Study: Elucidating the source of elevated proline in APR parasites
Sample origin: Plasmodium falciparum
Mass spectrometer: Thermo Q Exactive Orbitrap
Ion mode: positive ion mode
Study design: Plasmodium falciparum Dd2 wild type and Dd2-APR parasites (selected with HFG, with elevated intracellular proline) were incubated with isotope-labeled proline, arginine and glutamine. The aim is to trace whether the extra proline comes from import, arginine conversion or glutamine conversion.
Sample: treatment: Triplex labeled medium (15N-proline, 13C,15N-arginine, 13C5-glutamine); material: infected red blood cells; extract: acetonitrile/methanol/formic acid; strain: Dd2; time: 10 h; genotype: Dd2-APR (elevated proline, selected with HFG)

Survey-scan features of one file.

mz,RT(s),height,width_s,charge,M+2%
163.991,349,2.4e5,2,-,-
230.140,349,2.2e5,29,-,-
195.994,349,2.1e5,2,-,-
200.973,349,2.0e5,7,-,-
170.961,349,2.0e5,2,-,-
244.958,349,1.9e5,3,-,-
161.970,349,1.9e5,2,-,-
264.873,349,1.8e5,2,-,-
215.980,349,1.8e5,1,-,-
240.233,349,4.0e5,5,1,-
289.294,349,2.5e5,6,-,-
325.322,349,2.3e5,4,-,-
205.928,349,2.0e5,2,-,-
281.100,349,2.4e5,9,-,-
774.602,349,2.0e5,3,1,-
111.020,350,8.9e5,1,-,-
89.507,350,8.1e5,1,-,-
400.343,350,2.0e5,4,-,-
772.586,350,1.8e5,4,1,-
278.248,350,2.6e5,4,1,-
372.348,351,3.1e5,6,1,-
188.153,351,3.5e5,5,1,-
558.321,351,2.4e5,4,1,-
768.553,351,6.0e5,4,1,-
744.555,352,4.4e5,4,1,-
295.094,352,3.5e5,9,-,-
320.295,352,2.4e5,5,-,-
766.537,352,2.1e5,3,1,-
274.275,352,8.9e5,5,-,-
214.174,352,1.8e5,3,-,-
130.143,353,2.0e5,2,-,-
130.154,353,1.8e5,4,-,-
442.148,353,3.4e5,9,-,-
88.076,353,2.9e5,63,-,-
130.164,353,2.4e5,7,-,-
130.121,353,3.3e5,3,-,-
530.289,353,6.6e5,4,1,-
277.090,354,1.2e6,8,-,-
365.106,354,6.4e5,11,1,-
214.101,354,1.8e5,4,-,-
